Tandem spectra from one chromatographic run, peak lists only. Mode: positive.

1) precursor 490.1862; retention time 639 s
(123.0436,0.39); (124.0469,0.05); (131.0486,0.06); (165.0543,0.45); (166.0577,0.22); (193.0854,0.20); (194.0889,0.13); (256.0726,0.08); (257.0761,0.07); (277.0735,0.15); (278.0812,0.26); (310.1076,0.12); (322.1071,1.00); (382.1081,0.07)

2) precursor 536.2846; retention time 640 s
(123.0448,0.63); (124.0479,0.21); (131.0504,0.11); (147.0449,0.19); (149.0605,0.17); (161.0608,1.00); (163.0764,0.12); (165.0555,0.13); (175.0399,0.16); (193.0866,0.13); (204.0796,0.22); (267.0678,0.15); (281.0830,0.13); (296.1018,0.16)

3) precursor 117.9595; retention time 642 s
(58.0649,1.00); (59.0728,0.63); (76.9327,0.02); (95.0489,0.03)

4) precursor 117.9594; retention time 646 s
(58.0649,1.00); (59.0727,0.62); (95.0489,0.03)

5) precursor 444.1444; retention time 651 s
(161.0593,0.13); (162.0630,0.08); (201.0911,0.06); (220.0838,0.05); (238.0945,0.06); (247.1000,0.08); (354.1130,0.07); (382.1076,0.16); (385.0950,0.74); (398.1019,0.22); (399.1115,0.07); (400.1185,1.00); (429.1221,0.18); (444.1437,0.35)

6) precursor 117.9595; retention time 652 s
(58.0649,1.00); (59.0727,0.64); (76.9328,0.02)

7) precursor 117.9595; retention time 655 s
(58.0653,1.00); (59.0731,0.65); (76.9332,0.03); (95.0495,0.02)

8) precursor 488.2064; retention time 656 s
(147.0440,0.05); (148.0511,0.03); (199.0390,0.05); (224.1072,0.05); (245.0814,0.03); (254.0815,0.08); (255.0889,0.20); (329.1415,0.03); (354.1110,0.03); (355.1194,0.15); (373.1307,0.03); (374.1014,0.03); (383.1145,0.18); (401.1252,1.00)

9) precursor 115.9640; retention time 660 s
(58.0649,1.00); (59.0727,0.61); (95.0489,0.02)

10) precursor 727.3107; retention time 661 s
(121.0666,0.21); (123.0458,1.00); (131.0512,0.15); (139.0407,0.13); (147.0462,0.49); (149.0620,0.65); (151.0777,0.37); (161.0624,0.24); (163.0771,0.12); (165.0574,0.41); (167.0729,0.20); (193.0888,0.17); (225.0942,0.12); (355.0992,0.09)

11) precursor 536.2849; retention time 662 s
(123.0437,0.12); (161.0597,1.00); (175.0389,0.19); (204.0785,0.21); (239.0705,0.14); (251.0711,0.13); (253.0858,0.13); (267.0654,0.25); (269.0810,0.16); (279.0644,0.10); (281.0813,0.10); (399.1440,0.09); (415.1374,0.09); (416.1399,0.17)

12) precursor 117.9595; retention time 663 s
(58.0649,1.00); (59.0727,0.66)

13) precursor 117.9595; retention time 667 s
(58.0649,1.00); (59.0727,0.63); (95.0489,0.02)

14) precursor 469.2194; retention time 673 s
(171.0419,0.21); (186.0651,1.00); (187.0734,0.07); (205.0472,0.53); (213.0890,0.16); (233.0785,0.12); (259.0953,0.05); (261.1101,0.82); (277.1058,0.04); (305.1362,0.12); (440.1786,0.04); (469.2207,0.37)

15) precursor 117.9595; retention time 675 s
(58.0649,1.00); (59.0727,0.64); (76.9327,0.02); (95.0489,0.02)

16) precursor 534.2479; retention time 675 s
(147.0441,0.15); (161.0594,0.30); (187.0754,0.14); (201.0908,1.00); (213.0911,0.18); (219.0807,0.16); (227.0708,0.13); (237.0911,0.27); (238.0987,0.15); (256.0729,0.27); (265.0856,0.18); (267.1014,0.12); (333.1125,0.14); (345.1117,0.24)

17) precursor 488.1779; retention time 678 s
(161.0593,0.10); (251.0697,0.10); (267.0643,0.28); (267.0926,0.10); (278.0886,0.11); (279.0652,0.17); (293.0797,0.16); (294.0856,0.21); (295.0596,0.66); (295.0961,0.36); (297.0759,0.15); (323.0907,1.00); (341.1022,0.10); (369.1335,0.16)

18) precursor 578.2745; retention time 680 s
(147.0441,0.26); (159.0439,0.12); (161.0600,0.14); (175.0391,0.22); (185.0595,0.10); (199.0753,1.00); (211.0755,0.21); (223.0753,0.11); (237.0914,0.14); (254.0570,0.18); (265.0855,0.11); (266.0927,0.10); (293.0823,0.11); (343.0969,0.18)

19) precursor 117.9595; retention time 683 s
(58.0650,1.00); (59.0728,0.61); (76.9328,0.02)

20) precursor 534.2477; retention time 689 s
(147.0440,0.11); (161.0596,0.25); (187.0753,0.13); (201.0909,1.00); (213.0912,0.19); (219.0808,0.17); (227.0705,0.14); (237.0912,0.26); (238.0989,0.14); (256.0732,0.23); (265.0861,0.16); (293.0815,0.15); (345.1123,0.21); (402.1100,0.13)

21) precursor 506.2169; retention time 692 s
(161.0609,0.06); (191.0869,0.23); (209.0975,0.06); (211.0771,0.09); (219.0824,0.40); (223.0773,0.31); (227.1088,0.21); (237.0930,1.00); (239.0721,0.06); (240.0796,0.06); (251.0723,0.08); (265.0881,0.21); (331.0993,0.06); (373.1465,0.19)

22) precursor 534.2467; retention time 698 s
(161.0596,0.76); (162.0632,0.33); (201.0909,0.29); (210.0998,0.28); (213.0909,0.64); (214.0947,0.46); (217.0501,0.28); (225.0914,0.47); (226.0947,0.49); (253.0861,0.39); (254.0894,0.46); (343.0966,0.41); (344.1001,1.00); (373.1028,0.35)

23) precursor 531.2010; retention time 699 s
(131.0486,0.23); (161.0593,0.24); (187.0386,0.29); (199.0750,0.25); (203.0698,0.34); (205.0856,0.24); (223.0753,0.23); (237.0909,0.27); (238.0988,0.22); (251.0701,0.25); (266.0935,1.00); (390.1460,0.30); (418.1415,0.57); (459.1796,0.27)

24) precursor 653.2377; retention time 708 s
(123.0440,0.23); (131.0491,0.17); (147.0440,0.34); (148.0517,0.31); (149.0595,0.25); (161.0597,0.20); (163.0755,0.13); (201.0909,0.29); (221.9825,0.13); (237.0070,0.16); (343.0494,0.09); (353.0325,0.08); (354.0397,0.39); (369.0636,1.00)

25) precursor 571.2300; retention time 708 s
(188.0439,0.16); (189.0521,1.00); (189.0914,0.05); (201.0520,0.29); (215.0681,0.32); (237.1122,0.06); (259.0944,0.35); (311.1275,0.13); (312.1310,0.10); (313.1359,0.09); (314.1370,0.07); (334.1177,0.05); (405.1684,0.09); (571.2320,0.07)

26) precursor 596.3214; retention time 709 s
(103.0549,0.06); (123.0446,0.11); (131.0496,0.06); (133.0648,0.06); (145.0394,0.04); (149.0607,0.13); (151.0757,0.05); (161.0602,0.05); (177.0562,0.06); (270.0896,0.05); (295.0988,0.05); (310.1554,0.05); (311.1303,0.88); (312.1340,1.00)

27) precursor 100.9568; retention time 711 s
(58.0285,0.05); (59.0602,1.00); (60.0442,0.29); (95.9554,0.02)

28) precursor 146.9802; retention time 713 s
(64.9270,1.00); (79.0540,0.04); (91.0540,0.11); (105.9536,0.13); (119.0489,0.02); (123.9641,0.06)

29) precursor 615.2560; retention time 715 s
(80.0509,0.06); (131.0487,0.05); (147.0422,0.05); (167.1060,0.05); (188.0447,0.15); (189.0521,1.00); (201.0522,0.32); (215.0683,0.35); (237.1139,0.06); (259.0942,0.36); (355.1548,0.13); (449.1947,0.13); (475.0256,0.06); (615.2571,0.10)

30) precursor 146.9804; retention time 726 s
(64.9271,1.00); (79.0541,0.04); (91.0541,0.08); (105.9537,0.12); (123.9644,0.07)

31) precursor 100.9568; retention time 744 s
(55.0541,0.03); (58.0285,0.03); (59.0602,1.00); (60.0442,0.24)

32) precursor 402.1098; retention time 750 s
(116.0618,0.05); (237.0544,0.03); (240.0416,0.04); (252.0412,0.04); (253.0492,0.61); (254.0570,0.39); (268.0363,0.14); (269.0444,0.09); (359.0906,0.03); (361.0704,0.08); (374.0780,0.10); (385.1053,0.03); (387.0861,0.03); (402.1095,1.00)

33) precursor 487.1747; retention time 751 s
(85.0646,0.07); (241.0495,0.07); (253.0495,0.10); (254.0573,0.05); (269.0446,0.46); (270.0525,0.19); (285.0398,0.05); (373.0670,0.05); (373.1076,0.14); (383.0917,0.08); (401.1018,0.33); (402.1099,0.22); (419.1119,0.07); (446.1354,1.00)

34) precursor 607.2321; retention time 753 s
(123.0438,0.13); (138.0675,0.16); (147.0441,0.15); (148.0512,0.22); (330.0887,0.25); (359.0921,0.48); (372.0989,0.16); (373.1071,0.22); (400.0951,0.27); (401.1031,1.00); (402.1106,0.14); (443.1135,0.63); (548.1470,0.38); (566.1606,0.17)

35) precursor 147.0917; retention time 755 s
(64.9270,1.00); (79.0539,0.03); (91.0539,0.05); (105.9535,0.12); (123.9641,0.06); (147.0916,0.11)

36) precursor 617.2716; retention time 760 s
(171.0419,0.18); (186.0651,0.61); (187.0727,0.12); (189.0522,0.38); (215.0683,0.33); (257.1136,0.11); (259.0941,0.29); (319.0933,0.05); (353.0417,0.04); (409.1624,0.53); (423.1787,0.19); (453.1892,0.04); (533.5178,0.04); (617.2725,1.00)

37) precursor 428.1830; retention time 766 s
(75.0442,1.00); (103.0757,0.71); (147.0446,0.04); (149.0243,0.04); (267.0670,0.10); (281.0834,0.08); (297.1146,0.04); (309.0779,0.05); (312.1017,0.30); (325.1095,0.25); (326.1169,0.08); (337.1093,0.05); (353.1040,0.12); (382.1445,0.07)

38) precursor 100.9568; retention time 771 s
(58.0286,0.03); (59.0320,0.02); (59.0602,1.00); (60.0442,0.25)

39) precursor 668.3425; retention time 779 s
(219.0802,0.11); (221.0955,0.17); (223.0750,0.20); (225.0914,0.10); (237.0904,0.36); (239.1063,0.18); (265.0854,0.25); (267.1010,0.13); (294.1242,0.09); (311.1275,0.28); (321.1118,0.11); (326.1143,0.29); (339.1216,0.15); (367.1534,1.00)

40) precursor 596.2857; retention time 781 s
(219.0828,0.20); (221.0980,0.23); (223.0775,0.48); (225.0932,0.24); (237.0930,0.63); (239.1088,0.43); (249.0930,0.20); (265.0880,0.54); (267.1039,0.51); (311.1306,0.55); (323.1306,0.24); (326.1176,0.22); (339.1250,0.27); (367.1568,1.00)

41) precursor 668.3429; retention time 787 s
(147.0441,0.39); (161.0598,0.58); (199.0387,0.33); (199.0751,0.46); (211.0756,0.39); (223.0758,0.36); (237.0550,0.36); (237.0913,0.34); (245.1176,1.00); (251.0704,0.31); (252.0783,0.30); (263.0704,0.31); (265.0865,0.44); (343.0970,0.40)

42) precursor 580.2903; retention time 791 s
(123.0438,0.10); (149.0597,0.23); (161.0596,0.81); (175.0751,0.07); (185.0962,0.17); (201.0908,1.00); (203.1066,0.14); (225.0916,0.12); (237.0914,0.08); (239.1068,0.15); (249.0906,0.10); (265.0862,0.11); (267.1017,0.29); (323.1281,0.39)

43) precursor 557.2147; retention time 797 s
(89.0595,0.10); (150.9052,0.05); (169.0471,0.66); (171.0416,0.16); (231.9239,0.05); (242.2412,0.08); (253.2587,0.05); (293.1154,0.23); (335.1249,0.08); (363.1202,0.53); (367.1156,0.39); (379.1178,0.13); (409.1628,1.00); (409.2214,0.09)

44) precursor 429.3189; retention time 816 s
(100.1119,0.10); (117.0339,0.06); (141.8349,0.06); (145.0288,0.05); (204.9119,0.05); (261.0565,0.17); (279.0678,0.31); (280.0751,0.08); (293.0820,0.06); (404.4716,0.06); (429.3228,1.00)

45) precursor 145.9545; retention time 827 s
(56.0497,0.03); (59.9305,0.03); (62.9292,1.00); (63.9277,0.12); (73.0284,0.02); (82.0654,0.14); (100.0761,0.13); (103.9560,0.07); (104.9595,0.03); (118.0867,0.02); (121.9667,0.04)

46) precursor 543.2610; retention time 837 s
(85.0642,0.12); (259.0979,0.07); (340.0960,0.25); (367.1195,1.00); (377.1051,0.06); (406.1440,0.33); (408.1595,0.14); (413.1614,0.06); (423.1461,0.09); (425.1618,0.07); (452.1857,0.12); (469.1874,0.20); (499.2337,0.07); (543.2607,0.12)

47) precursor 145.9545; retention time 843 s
(56.0497,0.03); (59.9304,0.03); (62.9292,1.00); (63.9276,0.11); (82.0653,0.11); (100.0760,0.11); (103.9559,0.06); (104.9593,0.04); (118.0867,0.03); (121.9667,0.04); (122.9702,0.03)

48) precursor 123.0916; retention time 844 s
(53.0385,0.03); (55.0540,0.05); (56.9645,0.04); (58.9977,0.02); (65.0384,0.02); (67.0413,0.04); (67.0540,0.05); (79.0539,0.08); (80.0491,0.04); (80.0572,0.04); (81.0695,0.10); (82.0648,0.28); (95.0485,0.02); (123.0914,1.00)

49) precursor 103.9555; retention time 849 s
(58.0650,0.37); (60.0807,0.44); (62.9289,1.00)

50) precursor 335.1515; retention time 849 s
(130.9998,0.35); (139.0052,0.27); (140.9843,0.32); (143.0000,0.34); (151.0051,0.31); (154.9998,0.44); (156.9792,0.43); (157.0155,0.45); (169.0159,0.27); (170.9951,1.00); (174.9900,0.42); (182.9950,0.25); (185.0108,0.54); (189.0055,0.46)

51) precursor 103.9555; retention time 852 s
(58.0653,0.32); (59.0393,0.06); (60.0810,0.55); (62.9292,1.00)

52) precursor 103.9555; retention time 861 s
(58.0649,0.40); (60.0806,0.60); (62.9288,1.00); (63.0102,0.08)

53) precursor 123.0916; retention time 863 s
(53.0384,0.02); (54.0417,0.02); (55.0540,0.05); (56.9646,0.03); (65.0384,0.03); (67.0414,0.06); (67.0540,0.05); (79.0539,0.07); (80.0492,0.04); (80.0573,0.06); (81.0695,0.09); (82.0648,0.31); (108.0763,0.02); (123.0914,1.00)

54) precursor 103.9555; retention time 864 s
(56.0493,0.08); (58.0650,0.46); (60.0806,0.59); (62.9288,1.00)

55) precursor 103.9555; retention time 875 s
(58.0649,0.33); (60.0806,0.68); (62.9288,1.00); (73.0348,0.05)

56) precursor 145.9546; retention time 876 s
(62.9292,1.00); (63.9276,0.09); (82.0654,0.11); (100.0761,0.10); (103.9560,0.06); (104.9595,0.05); (121.9669,0.04); (122.9701,0.02)

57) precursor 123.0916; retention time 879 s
(53.0384,0.02); (55.0540,0.06); (65.0384,0.02); (67.0414,0.05); (67.0540,0.05); (79.0540,0.06); (80.0491,0.03); (80.0572,0.05); (81.0696,0.08); (82.0649,0.31); (95.0491,0.02); (108.0684,0.02); (108.0760,0.02); (123.0914,1.00)

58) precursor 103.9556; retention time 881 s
(58.0649,0.39); (60.0806,0.65); (62.9288,1.00)

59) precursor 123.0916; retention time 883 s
(53.0387,0.02); (55.0545,0.05); (65.0386,0.03); (67.0418,0.05); (67.0545,0.04); (79.0545,0.05); (80.0498,0.04); (80.0578,0.05); (81.0702,0.06); (82.0654,0.34); (95.0495,0.01); (108.0688,0.02); (108.0765,0.02); (123.0922,1.00)

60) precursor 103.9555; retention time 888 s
(58.0650,0.43); (60.0806,0.82); (62.9289,1.00)

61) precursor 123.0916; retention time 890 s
(53.0384,0.02); (55.0540,0.06); (65.0382,0.03); (67.0414,0.05); (67.0539,0.05); (79.0539,0.06); (80.0491,0.03); (80.0572,0.06); (81.0695,0.08); (82.0648,0.32); (95.0487,0.02); (108.0677,0.02); (108.0758,0.02); (123.0913,1.00)

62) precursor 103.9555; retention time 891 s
(58.0650,0.44); (60.0806,0.94); (62.9288,1.00)

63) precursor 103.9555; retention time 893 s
(58.0649,0.31); (60.0806,0.73); (62.9288,1.00)

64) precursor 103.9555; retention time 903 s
(58.0650,0.39); (60.0806,0.95); (62.9289,1.00); (81.0680,0.05); (103.9566,0.06)

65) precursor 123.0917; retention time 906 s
(53.0388,0.02); (55.0544,0.06); (65.0388,0.02); (67.0419,0.06); (67.0544,0.04); (79.0545,0.05); (80.0496,0.03); (80.0579,0.06); (81.0702,0.06); (82.0654,0.31); (107.0689,0.01); (108.0688,0.03); (108.0769,0.02); (123.0923,1.00)

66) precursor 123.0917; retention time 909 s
(53.0384,0.02); (55.0541,0.06); (65.0385,0.02); (67.0414,0.05); (67.0541,0.03); (79.0540,0.06); (80.0492,0.03); (80.0574,0.05); (81.0697,0.06); (82.0649,0.30); (106.0647,0.02); (108.0681,0.03); (108.0763,0.02); (123.0915,1.00)

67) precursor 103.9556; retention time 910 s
(56.0494,0.07); (58.0649,0.43); (60.0806,0.90); (62.9288,1.00)

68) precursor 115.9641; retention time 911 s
(55.0545,0.02); (58.0653,1.00); (59.0732,0.60); (95.0496,0.08)

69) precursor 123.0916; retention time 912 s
(53.0384,0.02); (55.0541,0.06); (65.0384,0.02); (67.0415,0.05); (67.0540,0.04); (79.0540,0.06); (80.0492,0.04); (80.0573,0.06); (81.0697,0.09); (82.0649,0.29); (95.0490,0.01); (108.0681,0.03); (108.0762,0.02); (123.0914,1.00)

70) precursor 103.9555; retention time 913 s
(56.0494,0.08); (58.0649,0.41); (60.0806,1.00); (62.9288,0.78)

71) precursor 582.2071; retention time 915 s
(81.0692,0.04); (93.0699,0.02); (105.0698,0.02); (119.0850,0.05); (133.1003,0.03); (145.1008,0.03); (159.1167,0.02); (174.1336,0.03); (254.2458,0.03); (281.2952,0.34); (282.2431,0.04); (282.2793,1.00); (299.3062,0.30); (319.6802,0.02)

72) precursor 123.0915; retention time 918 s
(53.0385,0.02); (55.0540,0.05); (65.0384,0.02); (67.0414,0.05); (67.0540,0.04); (79.0540,0.05); (80.0492,0.03); (80.0573,0.06); (81.0696,0.05); (82.0649,0.31); (95.0493,0.01); (108.0680,0.03); (108.0763,0.02); (123.0914,1.00)

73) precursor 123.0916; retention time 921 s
(53.0384,0.02); (55.0541,0.06); (65.0384,0.02); (67.0415,0.05); (67.0540,0.04); (79.0540,0.06); (80.0492,0.03); (80.0574,0.05); (81.0696,0.05); (82.0649,0.28); (95.0489,0.01); (108.0679,0.02); (108.0761,0.02); (123.0915,1.00)

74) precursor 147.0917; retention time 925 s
(64.9269,1.00); (79.0539,0.03); (105.9535,0.13); (123.9641,0.06); (147.0916,0.11)

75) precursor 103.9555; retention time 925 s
(56.0492,0.05); (58.0649,0.40); (60.0806,0.98); (62.9288,1.00)

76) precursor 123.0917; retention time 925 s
(53.0386,0.02); (55.0541,0.07); (65.0384,0.02); (67.0415,0.05); (67.0540,0.04); (79.0540,0.05); (80.0492,0.03); (80.0573,0.05); (81.0697,0.05); (82.0649,0.29); (95.0492,0.01); (108.0681,0.04); (108.0762,0.02); (123.0915,1.00)

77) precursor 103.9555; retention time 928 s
(56.0494,0.07); (58.0649,0.42); (60.0806,0.99); (62.9288,1.00)

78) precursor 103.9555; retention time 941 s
(56.0494,0.08); (58.0649,0.39); (60.0806,1.00); (62.9288,0.81)

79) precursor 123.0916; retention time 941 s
(53.0385,0.02); (55.0541,0.05); (65.0383,0.02); (67.0414,0.05); (67.0540,0.03); (79.0540,0.05); (80.0492,0.03); (80.0573,0.05); (81.0696,0.04); (82.0649,0.31); (95.0489,0.01); (108.0680,0.04); (108.0762,0.02); (123.0914,1.00)

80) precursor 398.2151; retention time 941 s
(81.0188,1.00); (81.0703,0.12); (89.0599,0.10); (94.0268,0.33); (108.0427,0.09); (115.9647,0.25); (122.0582,0.10); (136.0737,0.09); (149.0238,0.10); (150.0897,0.22); (194.1163,0.32); (210.1111,0.12); (228.7790,0.06); (357.3055,0.07)

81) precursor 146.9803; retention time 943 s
(64.9270,1.00); (79.0540,0.03); (105.9536,0.08); (123.9642,0.11)

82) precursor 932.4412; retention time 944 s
(117.0095,0.20); (119.0850,1.00); (181.0255,0.17); (215.0463,0.15); (333.1238,0.11); (361.0590,0.17); (393.1458,0.91); (433.1769,0.25); (439.1060,0.20); (479.1374,0.13); (493.2132,0.19); (511.2238,0.40); (539.1738,0.10); (557.1838,0.41)

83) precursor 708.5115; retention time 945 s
(383.1472,0.04); (439.2108,0.25); (495.1511,0.03); (495.1893,0.03); (495.2738,1.00); (551.3376,0.37); (607.4003,0.08)

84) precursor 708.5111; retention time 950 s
(383.1474,0.06); (439.2109,0.29); (495.1873,0.04); (495.2737,1.00); (551.3376,0.45); (607.4017,0.06)

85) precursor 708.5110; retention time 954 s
(383.1475,0.06); (439.2107,0.26); (495.1447,0.03); (495.1894,0.03); (495.2736,1.00); (551.3371,0.39); (607.4001,0.07)

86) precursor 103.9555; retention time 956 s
(56.0493,0.07); (58.0649,0.28); (60.0806,1.00); (62.9288,0.81)

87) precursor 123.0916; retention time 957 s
(53.0384,0.02); (54.0417,0.01); (55.0541,0.05); (65.0383,0.02); (67.0414,0.04); (67.0539,0.03); (79.0540,0.05); (80.0492,0.03); (80.0573,0.05); (81.0697,0.03); (82.0648,0.30); (108.0679,0.03); (108.0762,0.02); (123.0914,1.00)

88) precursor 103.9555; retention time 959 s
(58.0650,0.28); (59.0731,0.07); (60.0806,1.00); (62.9289,0.92)

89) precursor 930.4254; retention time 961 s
(103.0746,0.03); (119.0853,1.00); (217.7628,0.05); (311.2951,0.17); (377.0567,0.18); (434.8508,0.05); (556.4327,0.05); (571.1656,0.30); (611.1949,0.14); (649.2144,0.28); (689.2434,0.47); (729.2726,0.15); (767.2936,0.17); (807.3259,0.13)

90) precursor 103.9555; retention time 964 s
(58.0650,0.29); (59.0729,0.06); (60.0806,1.00); (62.9289,0.85)

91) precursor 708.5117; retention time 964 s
(89.0609,0.02); (383.1471,0.05); (439.2108,0.25); (495.1516,0.02); (495.1894,0.03); (495.2737,1.00); (551.3375,0.41); (607.4017,0.07)

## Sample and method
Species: Piper
Instrument: Orbitrap ID-X
Preparation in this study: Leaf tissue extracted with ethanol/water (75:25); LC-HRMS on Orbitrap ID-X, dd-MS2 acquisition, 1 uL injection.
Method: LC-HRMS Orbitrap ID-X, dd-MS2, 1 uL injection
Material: leaf
Extract: ethanol/water 75:25
Data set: Piper Plants LC-HRMS Screening
